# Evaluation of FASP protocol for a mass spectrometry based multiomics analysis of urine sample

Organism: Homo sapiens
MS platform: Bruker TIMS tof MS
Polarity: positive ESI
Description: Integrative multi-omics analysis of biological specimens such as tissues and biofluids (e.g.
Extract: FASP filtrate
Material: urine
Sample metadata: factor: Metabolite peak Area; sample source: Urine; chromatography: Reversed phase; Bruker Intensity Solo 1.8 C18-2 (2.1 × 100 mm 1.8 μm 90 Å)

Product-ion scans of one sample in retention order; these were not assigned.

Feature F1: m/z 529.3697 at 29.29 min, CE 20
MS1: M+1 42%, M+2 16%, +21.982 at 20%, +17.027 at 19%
- Dominant, 50-100%: 43.053 / 133.082 / 411.898 / 441.308 / 485.347
- Major, 15-50%: 50.065 / 61.975 / 63.920 / 190.849 / 202.056 / 257.894 / 308.875 / 337.242 / 338.016 / 348.974 / 375.994 / 389.948 / 472.220 / 472.876 / 517.486

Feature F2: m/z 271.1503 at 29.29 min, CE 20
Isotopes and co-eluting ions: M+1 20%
- Dominant, 50-100%: 41.038 / 58.072 / 121.062 / 150.934
- Major, 15-50%: 254.242
- Minor, 4-15%: 41.009 / 71.978 / 83.989 / 87.961 / 125.865 / 200.202

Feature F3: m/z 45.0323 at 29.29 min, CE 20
- Dominant, 50-100%: 40.898 / 41.726

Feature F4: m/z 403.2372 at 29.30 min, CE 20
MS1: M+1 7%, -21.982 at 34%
- Dominant, 50-100%: 252.803
- Major, 15-50%: 57.056 / 84.864 / 120.027 / 179.944 / 236.953 / 245.723 / 261.241 / 321.813

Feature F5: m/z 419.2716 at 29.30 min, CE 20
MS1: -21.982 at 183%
- Dominant, 50-100%: 179.017 / 257.937 / 293.998 / 360.319
- Major, 15-50%: 51.999 / 201.106 / 293.115 / 319.989 / 360.179 / 383.790 / 400.950

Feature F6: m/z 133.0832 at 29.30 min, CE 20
- Dominant, 50-100%: 40.858 / 44.830 / 52.441 / 54.485 / 57.582 / 76.740 / 77.831 / 87.564 / 89.438 / 97.189 / 112.847 / 114.365 / 126.256 / 126.829

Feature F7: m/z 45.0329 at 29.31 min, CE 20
- Dominant, 50-100%: 40.872 / 42.514

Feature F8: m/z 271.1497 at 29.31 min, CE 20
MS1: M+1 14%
- Dominant, 50-100%: 53.037 / 254.251
- Major, 15-50%: 77.879 / 100.943 / 119.992 / 133.071 / 172.930 / 174.056 / 185.116 / 251.198

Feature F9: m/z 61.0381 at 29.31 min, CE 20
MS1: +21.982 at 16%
- Dominant, 50-100%: 43.983
- Major, 15-50%: 49.244 / 52.681 / 56.138

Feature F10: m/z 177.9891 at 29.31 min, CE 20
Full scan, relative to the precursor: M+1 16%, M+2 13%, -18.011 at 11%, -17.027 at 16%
- Dominant, 50-100%: 44.990 / 90.946
- Major, 15-50%: 46.350 / 77.757 / 79.198 / 123.768 / 142.115 / 163.473

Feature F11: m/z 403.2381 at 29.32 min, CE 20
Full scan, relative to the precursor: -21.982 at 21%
- Dominant, 50-100%: 192.019 / 251.029 / 298.836 / 403.235
- Major, 15-50%: 48.927 / 158.131 / 180.839 / 250.109 / 254.046 / 256.165 / 260.916 / 271.268 / 302.680 / 305.047 / 325.064 / 353.310 / 375.954 / 387.281

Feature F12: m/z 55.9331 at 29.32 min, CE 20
- Dominant, 50-100%: 55.935
- Major, 15-50%: 43.715 / 43.726 / 45.066 / 46.736

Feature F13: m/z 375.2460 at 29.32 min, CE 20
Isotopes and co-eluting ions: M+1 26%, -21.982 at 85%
- Dominant, 50-100%: 375.244
- Major, 15-50%: 57.069 / 218.869
- Minor, 4-15%: 72.952 / 79.900 / 189.942 / 226.111 / 249.830 / 256.165 / 270.860 / 287.838 / 336.037 / 337.121 / 373.247

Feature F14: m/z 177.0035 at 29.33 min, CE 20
- Dominant, 50-100%: 46.839 / 48.436 / 62.282 / 64.923 / 66.848 / 85.128 / 90.297 / 95.855 / 96.657 / 127.723 / 130.721 / 134.394 / 141.607 / 174.949

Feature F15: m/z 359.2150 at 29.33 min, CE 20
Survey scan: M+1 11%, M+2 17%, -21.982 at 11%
- Dominant, 50-100%: 43.054 / 147.906 / 166.931 / 227.946
- Major, 15-50%: 199.846 / 263.143 / 317.228 / 336.954 / 341.034

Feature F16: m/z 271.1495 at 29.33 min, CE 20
- Dominant, 50-100%: 72.936 / 130.975 / 174.980
- Major, 15-50%: 187.796
- Minor, 4-15%: 156.946 / 228.746 / 246.912 / 258.945 / 268.181

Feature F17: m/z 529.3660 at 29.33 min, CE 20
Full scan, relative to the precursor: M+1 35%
- Dominant, 50-100%: 90.925 / 177.115 / 221.121 / 247.203 / 360.205
- Major, 15-50%: 60.079 / 67.932 / 69.960 / 166.091 / 173.033 / 180.945 / 200.838 / 220.157 / 249.269 / 356.721 / 434.978

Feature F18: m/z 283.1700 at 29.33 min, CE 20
- Dominant, 50-100%: 45.033
- Major, 15-50%: 43.016 / 57.069 / 72.080 / 73.027 / 135.098
- Minor, 4-15%: 88.075 / 207.019
- Trace, 0-4%: 44.017 / 76.875 / 91.468 / 94.934 / 108.103 / 111.731 / 115.490 / 118.800 / 137.108 / 141.206 / 141.441 / 149.651 / 157.985 / 251.119 / 259.978

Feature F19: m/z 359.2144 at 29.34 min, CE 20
- Dominant, 50-100%: 209.936
- Major, 15-50%: 104.048 / 114.922 / 150.926 / 201.079 / 208.782 / 231.971 / 238.934 / 274.790 / 337.144

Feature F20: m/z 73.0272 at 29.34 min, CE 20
- Dominant, 50-100%: 47.287 / 60.087 / 62.976

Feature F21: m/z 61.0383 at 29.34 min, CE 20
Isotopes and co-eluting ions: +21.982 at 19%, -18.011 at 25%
- Dominant, 50-100%: 50.442

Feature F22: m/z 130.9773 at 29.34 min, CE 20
- Dominant, 50-100%: 56.964
- Major, 15-50%: 45.710 / 46.429 / 52.287 / 81.073 / 87.149 / 93.457 / 99.323 / 114.706

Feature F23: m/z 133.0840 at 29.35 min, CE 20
- Dominant, 50-100%: 41.453 / 56.818 / 57.239 / 98.682 / 106.115 / 115.342 / 118.010

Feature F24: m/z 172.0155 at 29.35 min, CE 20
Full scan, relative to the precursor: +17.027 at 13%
- Dominant, 50-100%: 46.324 / 52.063 / 53.598 / 81.530 / 120.561 / 123.059 / 134.427

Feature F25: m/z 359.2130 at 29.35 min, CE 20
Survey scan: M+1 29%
- Dominant, 50-100%: 209.910 / 258.958
- Major, 15-50%: 191.010
- Minor, 4-15%: 113.985 / 184.181 / 204.085 / 214.761 / 218.941 / 333.122

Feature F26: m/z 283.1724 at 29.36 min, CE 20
- Dominant, 50-100%: 43.018 / 43.053 / 45.032 / 55.055 / 57.069 / 69.069 / 109.110 / 238.218
- Major, 15-50%: 45.043 / 125.092 / 239.145
- Minor, 4-15%: 43.631 / 54.670 / 54.725 / 65.224 / 93.327 / 158.891 / 164.632 / 181.885 / 206.784 / 279.185

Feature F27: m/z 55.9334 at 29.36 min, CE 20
- Dominant, 50-100%: 55.933
- Minor, 4-15%: 42.405 / 46.213

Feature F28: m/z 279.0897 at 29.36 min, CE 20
- Dominant, 50-100%: 56.941 / 117.934 / 135.943
- Major, 15-50%: 55.932 / 73.027 / 142.976 / 160.988 / 176.982 / 178.973
- Minor, 4-15%: 73.085 / 115.981 / 138.988 / 150.864 / 276.771

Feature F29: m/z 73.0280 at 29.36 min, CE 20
- Dominant, 50-100%: 55.934

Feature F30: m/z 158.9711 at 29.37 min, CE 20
- Dominant, 50-100%: 43.017 / 56.944 / 70.957
- Major, 15-50%: 42.865 / 46.452 / 115.776 / 121.713
